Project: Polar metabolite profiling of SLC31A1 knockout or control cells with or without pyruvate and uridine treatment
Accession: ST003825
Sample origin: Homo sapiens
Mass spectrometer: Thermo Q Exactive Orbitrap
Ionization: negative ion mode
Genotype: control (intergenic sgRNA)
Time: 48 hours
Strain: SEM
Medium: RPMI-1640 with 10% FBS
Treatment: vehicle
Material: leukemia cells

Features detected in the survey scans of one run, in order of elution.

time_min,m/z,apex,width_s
11.60,171.139,9.2e4,23
11.60,310.050,8.7e4,16
11.60,190.036,7.7e4,17
11.60,169.008,7.1e4,28
11.62,231.015,2.6e5,18
11.62,391.033,2.2e5,25
11.62,312.008,2.1e5,40
11.62,187.025,1.4e5,18
11.62,89.011,1.1e5,9
11.62,115.040,9.7e4,12
11.64,452.082,9.1e4,13
11.64,328.980,7.1e4,11
11.65,186.005,5.0e5,17
11.65,293.052,4.6e5,20
11.65,425.095,3.8e5,41
11.65,211.002,1.3e5,17
11.65,347.062,1.1e5,34
11.65,308.073,1.1e5,12
11.65,269.015,9.5e4,18
11.65,143.035,9.4e4,21
11.65,618.159,7.9e4,9
11.65,304.982,7.6e4,9
11.65,411.079,7.6e4,23
11.67,439.054,3.9e5,11
11.68,96.960,1.6e6,12
11.68,308.979,2.7e5,24
11.68,142.015,2.6e5,20
11.68,146.018,1.2e5,21
11.68,272.041,1.2e5,11
11.68,214.985,1.2e5,15
11.68,261.073,9.5e4,11
11.68,611.112,9.4e4,13
11.68,99.020,7.5e4,12
11.70,108.004,5.3e5,9
11.70,217.036,5.1e5,20
11.70,123.009,2.0e5,32
11.70,216.909,1.2e5,6
11.70,118.942,1.2e5,11
11.70,306.998,1.2e5,8
11.70,459.079,9.7e4,20
